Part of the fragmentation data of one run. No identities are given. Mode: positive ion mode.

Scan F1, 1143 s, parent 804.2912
414.306/1000,281.305/685,413.278/648,415.323/627,280.311/514,327.293/509,326.238/309,283.295/235,309.230/223,291.157/171,95.075/135,81.011/125,308.209/125,290.215/114,109.085/112,140.118/105,301.152/105,97.987/103,302.110/92,154.042/82,282.246/77,126.089/69,155.057/68,112.070/66,123.105/66,182.205/63,96.131/63,83.073/62

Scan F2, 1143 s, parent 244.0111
83.106/1000,54.974/742,72.927/231,159.868/196,215.951/78,111.997/67,84.967/41,188.201/35,157.903/34,132.019/33,129.976/31,144.093/30,103.003/25,69.008/21,226.038/20

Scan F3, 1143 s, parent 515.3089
413.312/1000,403.301/835,459.298/602,125.047/170,347.109/151,97.034/89,119.028/74,78.979/59,497.501/58,95.037/51,301.160/51,136.997/51,109.064/25,385.423/24,383.415/22,100.073/22,183.966/20

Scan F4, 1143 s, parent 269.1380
98.965/1000,57.014/480,100.068/463,54.903/350,71.037/320,84.975/228,55.923/107,228.062/82,196.102/76,81.114/70,214.123/64,82.934/57,88.038/56,45.952/54,157.920/50,109.005/49,69.093/46,82.037/45,168.065/43,209.997/42,111.045/36,199.974/35,97.079/34,217.086/34,150.172/32,84.108/31,96.048/31,193.133/31

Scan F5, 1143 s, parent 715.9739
510.893/1000,426.769/826,468.852/767,384.842/715,578.976/639,605.983/509,514.886/471,542.831/350,399.732/267,356.898/266,441.861/246,483.764/231,400.736/189,591.978/185,564.913/142,398.801/115,543.196/114,564.083/103,495.757/101,551.958/101,490.001/101,537.973/100,515.870/99,511.781/96,371.747/92,521.891/91,484.154/86,467.929/84

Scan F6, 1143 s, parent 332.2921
148.989/1000,56.985/355,314.356/309,99.051/264,95.006/232,133.042/193,100.134/186,109.055/185,222.941/171,315.263/168,273.166/165,85.003/165,119.142/157,111.014/157,123.039/145,121.075/136,279.201/133,147.123/126,173.039/124,105.057/114,96.984/107,161.081/106,137.084/105,82.972/105,272.177/104,241.091/102,225.116/100,135.144/96

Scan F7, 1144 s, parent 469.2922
469.296/1000,255.117/816,237.150/656,369.339/84,413.219/28,273.105/28,368.330/27,123.130/21,83.104/20,451.135/18,219.176/18

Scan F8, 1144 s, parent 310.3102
68.975/1000,101.016/850,56.962/843,83.098/825,95.108/642,275.246/546,80.967/499,70.955/491,111.045/476,135.095/464,109.082/446,125.109/425,149.108/407,114.080/396,58.953/369,100.001/316,293.198/312,55.017/304,163.109/298,123.082/238,128.063/224,268.233/222,71.961/210,142.000/194,107.042/180,265.109/177,86.047/161,59.895/158

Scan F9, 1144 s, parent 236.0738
219.028/1000,141.012/482,95.041/405,56.974/324,180.170/263,103.967/195,77.060/140,55.953/120,57.955/112,133.094/93,179.152/92,105.013/79,135.028/65,159.002/58,120.975/48,218.125/41,95.989/33,69.020/33,220.010/30,81.948/29,124.048/28,109.956/26,201.130/26,89.048/25,208.036/24,83.062/23,101.998/22,171.150/22

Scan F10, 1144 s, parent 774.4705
256.121/1000,300.251/694,100.109/583,138.110/562,124.151/312,235.119/305,184.095/278,253.218/231,270.122/223,81.056/169,296.206/153,182.077/150,123.096/138,95.066/107,574.359/106,217.113/69,69.978/58,242.082/54,314.342/52,121.065/51,82.066/50,109.000/50,414.272/49,78.983/43,96.966/42,278.150/36,223.110/36,83.066/32

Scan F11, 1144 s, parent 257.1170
57.084/1000,201.102/392,133.110/143,69.048/131,95.024/131,105.003/121,81.051/99,147.032/99,145.095/98,70.993/94,159.043/93,175.121/91,109.097/89,83.046/85,183.075/79,187.139/75,173.159/68,239.265/65,108.106/62,123.090/62,119.083/60,85.096/60,149.040/58,169.053/56,229.138/55,55.002/54,107.120/53,97.075/49

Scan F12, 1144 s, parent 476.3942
88.057/1000,355.106/181,199.098/130,299.102/128,371.087/106,223.049/96,200.124/93,149.011/87,221.150/73,225.052/71,297.114/67,239.136/66,227.021/65,241.049/64,201.152/60,166.962/55,240.074/45,337.265/43,301.244/43,285.098/41,73.021/40,142.037/39,91.054/35,71.067/34,295.103/32,300.883/28,151.046/28,86.102/26

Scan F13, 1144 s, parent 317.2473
257.265/1000,80.947/623,149.105/557,121.054/459,135.079/408,95.116/381,123.086/370,109.017/327,147.075/252,107.090/251,299.220/226,163.058/208,201.148/193,261.074/191,217.097/184,69.044/180,175.120/179,56.930/174,97.030/174,187.203/163,83.072/154,172.998/151,105.072/146,93.091/140,132.928/135,67.005/132,229.205/114,177.000/112

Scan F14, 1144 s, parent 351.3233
56.977/1000,295.161/922,101.025/855,95.095/646,109.120/601,123.045/584,81.056/496,333.264/496,83.088/492,71.047/455,69.029/450,238.998/396,165.139/380,97.112/367,135.178/352,202.110/318,111.088/280,136.977/272,121.084/225,143.120/225,55.027/217,332.905/194,163.060/188,305.186/188,280.961/184,107.011/174,315.114/170,185.106/164

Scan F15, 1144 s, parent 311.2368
239.081/1000,221.039/771,224.989/377,57.005/238,73.066/197,91.105/171,255.129/157,69.008/143,293.160/116,227.024/110,95.112/102,111.054/99,71.053/92,108.990/88,85.094/81,81.043/79,199.115/67,237.124/58,209.186/58,149.088/54,121.063/52,123.100/52,135.137/51,101.041/49,283.182/44,187.063/42,54.935/41,181.010/40

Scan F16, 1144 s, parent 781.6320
381.325/1000,763.678/292,184.076/230,423.320/76,598.604/75,413.257/73,146.847/51,123.073/30,407.337/28,722.334/27,185.129/26,576.690/25,597.281/23,86.064/21

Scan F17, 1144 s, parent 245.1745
115.084/1000,68.957/415,162.024/313,111.038/259,54.949/250,83.052/222,169.127/198,109.078/187,218.057/172,95.062/172,97.135/155,116.047/147,56.976/138,93.048/129,84.050/124,140.949/119,131.976/116,100.978/112,107.094/106,96.119/99,162.924/99,123.049/97,114.016/96,146.069/93,71.100/93,121.105/92,73.056/92,105.033/90

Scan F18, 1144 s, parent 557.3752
502.365/1000,446.221/761,445.280/200,397.400/181,501.361/119,540.862/109,295.317/106,411.354/92,369.252/88,425.522/84,123.141/82,355.355/70,202.028/66,296.249/66,498.140/60,484.291/59,390.191/55,341.256/50,389.386/50,95.013/46,127.074/44,401.239/41,96.976/40,71.036/40,485.020/37,117.090/37,83.105/36,203.070/36

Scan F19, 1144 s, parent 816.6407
184.028/1000,89.057/411,267.202/373,133.037/282,601.518/125,458.115/95,457.284/78,85.110/76,70.987/71,177.082/71,83.093/64,87.025/60,73.083/60,221.093/53,633.290/51,757.587/41,117.087/41,339.128/40,109.108/39,235.175/38,147.000/36,129.059/35,219.160/35,782.685/34,121.116/34,277.214/33,276.001/33,96.978/33

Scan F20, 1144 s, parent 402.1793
226.025/1000,99.100/975,347.230/827,225.113/738,291.148/710,296.032/707,240.075/584,300.096/440,222.083/433,148.988/418,239.082/391,221.059/387,171.049/346,385.214/323,295.078/323,100.034/320,299.092/273,314.128/265,129.028/246,329.212/243,56.972/236,166.992/233,91.048/214,168.069/185,164.960/165,185.120/158,227.939/150,156.962/139

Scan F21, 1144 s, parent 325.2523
56.986/1000,307.172/793,97.048/633,69.018/551,95.121/518,71.055/510,269.201/493,123.003/449,83.068/395,213.145/346,109.128/326,121.048/274,187.181/270,80.986/262,54.985/257,172.998/240,67.002/228,149.089/221,265.201/218,297.050/206,157.097/198,199.101/195,107.059/186,289.236/177,255.259/170,267.136/169,185.228/166,147.139/165

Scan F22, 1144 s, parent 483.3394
125.025/1000,427.295/987,381.232/250,184.059/142,103.981/136,96.991/97,342.373/94,465.243/88,95.131/85,447.363/81,56.958/69,371.197/66,132.973/62,202.050/53,82.983/51,81.031/49,68.961/49,334.893/47,89.045/47,146.944/47,105.090/44,70.985/44,165.006/43,409.125/42,85.075/39,429.411/39,381.672/39,121.039/37

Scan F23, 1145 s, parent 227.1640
54.964/1000,83.059/437,72.989/197,69.036/74,56.993/67,97.052/52,121.083/51,209.164/50,95.011/49,123.122/44,100.130/39,109.116/37,107.081/34,85.056/31,71.085/27,135.081/27,153.189/26,99.075/24,66.952/21,171.078/20,139.124/20

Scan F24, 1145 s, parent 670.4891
368.291/1000,123.144/230,184.091/185,354.858/109,596.999/98,381.374/95,368.784/74,81.007/61,226.168/60,328.095/59,397.395/56,102.062/54,455.339/53,133.000/52,310.265/51,185.012/49,555.897/45,525.418/44,479.272/42,312.029/41,634.385/38,86.102/36,340.078/35,460.744/34,653.719/34,487.477/34,341.205/33,439.391/32

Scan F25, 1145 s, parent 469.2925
256.061/1000,255.106/931,237.159/729,238.209/627,100.113/376,202.101/123,80.975/120,123.148/115,95.039/104,74.070/95,102.080/87,285.090/83,411.074/78,453.262/76,111.127/74,79.985/72,175.121/72,215.051/70,87.107/70,301.288/69,414.261/67,370.319/67,184.130/65,411.454/62,435.295/61,327.149/61,117.084/60,56.904/55

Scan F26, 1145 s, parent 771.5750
415.316/1000,414.187/876,184.084/835,413.318/644,239.081/161,224.856/131,301.036/97,414.678/86,185.025/75,300.010/68,221.100/68,222.184/64,240.135/62,299.157/57,149.109/57,225.980/51,302.223/48,359.002/48,119.093/47,415.923/44,295.945/42,509.112/42,341.275/40,433.029/35,303.163/33,755.812/31,383.200/31,166.965/30

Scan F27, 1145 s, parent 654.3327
581.243/1000,637.402/684,525.192/282,469.217/64,583.527/48,511.847/44,109.119/41,356.281/38,636.249/36,553.824/35,638.174/35,467.314/35,636.673/33,580.690/33,398.252/31,498.729/30,582.000/30,479.279/29,97.072/29,295.096/28,580.293/27,123.052/26,244.073/26,383.685/24,486.688/24,469.828/23,340.979/23,319.013/23

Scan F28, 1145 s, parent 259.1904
101.104/1000,111.041/706,128.948/613,56.970/496,146.991/324,55.003/296,71.070/250,175.074/207,121.040/202,122.970/194,149.177/161,105.029/158,203.051/144,95.114/141,81.056/111,69.048/102,199.146/98,185.129/92,156.977/88,241.071/88,107.007/88,163.122/87,119.153/84,217.112/77,62.888/71,161.074/68,216.097/60,213.184/59

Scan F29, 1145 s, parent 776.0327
282.198/1000,484.856/286,469.785/280,543.897/265,515.587/225,511.941/200,716.776/153,553.959/147,759.067/147,470.142/139,565.068/136,95.020/119,593.068/118,511.540/113,579.898/109,606.951/109,483.752/108,534.198/108,580.303/108,382.446/106,542.782/106,527.520/104,467.900/101,356.838/100,255.168/93,427.918/93,514.727/93,526.807/92

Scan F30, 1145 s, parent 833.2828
267.222/1000,295.295/273,354.988/257,355.969/214,235.145/134,276.271/102,95.030/90,300.138/90,282.226/84,239.061/83,415.993/79,285.992/76,284.913/65,299.003/64,221.060/63,320.163/61,798.417/60,381.152/54,382.773/51,294.320/51,359.212/47,74.063/45,475.195/44,280.998/44,415.130/42,149.022/39,109.019/37,185.040/36

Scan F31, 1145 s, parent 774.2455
256.141/1000,100.077/635,296.270/573,138.151/480,300.326/388,300.018/370,124.108/260,235.233/259,184.007/208,81.012/204,95.109/162,123.161/154,217.133/136,97.074/133,182.089/132,109.145/114,574.372/105,253.213/104,270.077/103,137.166/80,83.030/78,242.106/77,82.071/69,238.998/58,69.019/55,121.132/54,424.792/50,207.262/49

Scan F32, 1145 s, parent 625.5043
239.095/1000,277.262/968,313.370/894,295.200/871,225.052/695,221.035/680,240.067/613,221.956/503,226.027/490,370.123/390,296.101/378,300.096/323,95.086/301,149.047/282,369.235/280,298.982/267,351.250/265,166.995/265,113.012/224,589.478/218,139.079/217,241.002/203,259.095/162,183.160/142,147.059/142,165.108/139,81.013/137,226.970/126

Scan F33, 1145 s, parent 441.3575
99.008/1000,381.352/595,159.058/547,385.254/362,329.206/314,352.083/283,311.226/283,265.275/278,341.297/226,95.069/226,83.017/217,199.048/207,81.029/181,135.075/162,121.142/157,123.075/155,181.075/154,69.075/136,71.077/132,97.028/128,127.040/125,273.148/113,111.121/111,153.057/104,85.004/85,119.143/78,405.379/76,203.070/75

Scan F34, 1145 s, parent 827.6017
469.354/1000,184.141/439,255.119/142,237.173/103,437.197/44,413.352/40,517.678/38,589.398/35,470.245/33,385.183/32,368.337/30,451.970/29,381.158/27,148.910/23,435.445/23,401.819/22,645.457/22,185.060/22,466.150/22,643.332/21,367.203/20,582.389/20

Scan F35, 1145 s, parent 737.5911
379.317/1000,677.653/887,184.057/170,381.300/167,267.268/97,123.158/87,719.503/82,413.395/62,81.010/57,630.628/54,447.408/48,422.486/47,455.213/46,391.081/46,627.424/46,194.214/45,463.226/42,340.332/41,631.431/39,392.867/39,579.676/38,328.397/37,191.219/37,179.116/37,720.283/36,241.971/35,526.205/35,385.050/35

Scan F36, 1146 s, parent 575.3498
557.512/1000,101.065/874,184.978/358,97.114/233,125.100/229,539.480/220,137.124/211,519.329/198,123.166/189,100.085/169,403.434/163,413.064/162,189.188/144,121.142/137,81.000/133,135.179/125,279.179/118,161.008/108,95.067/107,123.991/106,291.180/97,431.164/96,83.052/95,149.060/94,132.982/93,515.347/91,277.207/88,70.977/86

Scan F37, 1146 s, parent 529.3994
183.992/1000,104.041/795,102.094/519,510.381/241,88.055/117,493.330/73,111.072/60,85.070/60,95.113/48,475.208/46,451.401/45,133.105/44,86.887/41,125.056/38,89.037/36,123.030/36,415.909/33,271.261/31,97.122/29,80.944/27,148.950/27,254.944/26,169.167/25,74.106/24,83.055/24,56.967/23,117.031/23,258.193/23

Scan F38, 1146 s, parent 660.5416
314.329/1000,313.232/965,183.965/756,590.541/676,271.269/564,277.283/543,295.223/439,537.893/427,270.329/418,278.259/416,510.747/358,626.407/315,608.498/315,495.877/312,643.497/291,352.318/271,351.202/252,313.880/243,468.785/216,626.792/197,81.024/196,484.391/195,175.078/183,97.000/171,71.022/170,296.283/151,113.148/143,151.131/135

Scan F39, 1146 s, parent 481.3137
104.121/1000,341.269/537,184.071/438,422.364/405,283.195/343,132.974/338,89.096/323,426.238/165,464.346/145,358.900/125,177.050/115,96.998/106,88.047/102,56.976/95,151.127/93,95.129/90,85.009/90,339.068/87,377.173/83,86.070/83,358.114/82,408.254/82,109.017/79,464.674/76,83.113/71,224.939/65,446.440/65,223.235/64

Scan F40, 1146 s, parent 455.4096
231.163/1000,149.034/480,167.022/385,71.044/360,123.139/283,213.170/255,399.300/253,437.394/245,56.966/239,202.019/235,85.055/222,80.962/211,109.074/193,69.078/180,83.004/178,368.220/157,95.047/132,185.033/130,177.144/129,159.134/120,343.256/118,357.765/114,97.076/109,124.977/109,199.054/108,326.268/107,342.754/107,115.085/106

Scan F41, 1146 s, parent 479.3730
88.094/1000,356.029/389,89.086/295,300.059/190,299.060/159,223.076/119,372.087/119,419.363/117,354.970/97,223.954/78,73.101/69,70.995/61,152.998/60,56.965/59,284.935/58,461.418/58,285.937/58,222.108/56,240.026/54,298.038/52,225.063/49,239.089/49,227.037/43,202.162/38,90.982/37,84.995/36,165.177/35,297.019/35

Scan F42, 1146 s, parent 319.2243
81.058/1000,109.129/939,66.954/591,123.154/547,121.113/377,135.037/333,301.289/317,137.095/292,83.079/214,69.074/214,149.077/192,107.063/188,97.077/184,151.118/178,93.092/175,175.081/174,161.087/170,245.235/156,119.121/148,57.007/147,133.056/141,203.170/141,163.196/131,147.150/130,99.030/125,177.020/112,85.029/111,54.945/109

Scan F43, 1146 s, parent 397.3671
95.112/1000,109.103/736,97.103/694,83.088/537,81.044/514,56.986/459,123.041/409,69.029/352,119.077/341,341.236/313,71.026/289,361.374/266,379.291/222,67.040/190,84.983/172,54.999/164,343.281/161,285.181/153,133.127/123,173.038/110,135.044/107,165.153/101,112.060/97,121.143/96,340.385/93,125.130/81,163.003/81,171.136/75

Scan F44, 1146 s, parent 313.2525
91.099/1000,149.005/479,57.033/80,99.044/33,257.110/27,225.007/26

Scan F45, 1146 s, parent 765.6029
184.066/1000,748.589/980,408.328/345,382.351/304,381.230/277,407.495/165,407.115/154,148.936/152,749.122/127,376.310/81,305.358/75,291.229/70,252.065/56,561.402/54,713.518/53,328.832/52,448.402/52,135.058/51,571.034/51,625.481/51,381.686/50,583.446/49,543.221/49,279.059/47,83.114/45,550.500/43,490.710/40,707.824/40

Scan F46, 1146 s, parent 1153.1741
154.093/1000,289.046/926,577.231/899,168.159/545,229.186/364,595.091/196,675.063/157,215.222/157,98.043/147,112.130/137,170.989/115,108.990/100,440.781/100,185.136/99,595.424/88,140.088/78,84.051/72,429.245/68,519.882/67,767.695/56,1099.402/55,747.806/54,85.876/53,125.963/51,840.325/49,1061.651/49,1039.177/49,137.013/48

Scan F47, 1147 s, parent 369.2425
298.977/1000,166.899/947,149.069/835,327.107/402,313.192/244,281.069/180,91.023/112,95.065/85,257.060/83,312.198/77,161.103/68,224.998/64,283.007/60,109.057/58,123.092/57,81.055/55,147.089/55,97.104/53,135.033/52,72.994/46,83.101/44,57.006/41,71.053/40,351.195/39,215.168/34,119.074/33,133.113/32,69.024/32

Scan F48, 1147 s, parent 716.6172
184.088/1000,358.266/924,512.020/415,326.405/371,327.156/350,427.805/337,385.846/299,516.125/236,123.040/196,381.406/193,484.891/188,148.900/181,544.213/179,579.691/175,681.534/161,385.259/153,417.243/129,427.357/129,607.062/127,303.270/125,469.993/122,442.924/118,401.696/114,177.107/108,132.972/106,496.884/106,367.207/105,135.047/104

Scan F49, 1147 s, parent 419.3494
148.968/1000,71.024/878,363.249/693,85.061/518,56.963/426,307.130/215,401.416/108,153.008/89,123.165/63,95.103/59,81.055/56,341.226/53,69.088/45,166.917/42,250.869/40,251.195/39,97.054/38,269.087/35,383.309/33,293.211/31,137.077/29,384.358/28,345.247/26,212.967/26,82.989/25,104.984/23,60.978/22,256.753/22

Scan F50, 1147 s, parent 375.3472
89.056/1000,151.075/323,56.902/321,84.991/284,357.163/258,70.989/254,132.984/216,99.078/146,164.954/131,83.018/120,73.035/108,96.982/99,287.045/92,289.049/91,81.014/74,90.980/74,217.111/66,110.971/63,319.067/62,68.989/61,121.075/60,108.952/58,93.047/55,160.990/52,262.962/51,123.160/49,75.012/48,359.172/48

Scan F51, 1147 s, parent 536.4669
299.055/1000,85.092/753,415.042/229,358.975/200,149.022/187,104.116/163,281.056/158,59.996/157,166.954/154,344.897/146,69.070/108,83.021/102,97.116/94,239.045/81,221.112/79,144.109/71,503.125/70,111.143/62,72.986/61,222.958/60,395.475/56,95.062/55,102.069/51,240.186/50,125.092/44,340.965/41,518.490/40,241.096/35

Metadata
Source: Homo sapiens
Mass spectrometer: Orbitrap Eclipse
Preparation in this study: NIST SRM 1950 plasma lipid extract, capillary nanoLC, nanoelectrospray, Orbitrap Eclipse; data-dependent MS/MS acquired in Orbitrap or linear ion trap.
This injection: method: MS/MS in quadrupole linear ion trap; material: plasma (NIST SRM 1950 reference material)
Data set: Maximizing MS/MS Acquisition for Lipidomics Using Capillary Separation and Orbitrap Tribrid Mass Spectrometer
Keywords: lipidomics, nanoLC, tribrid instrument
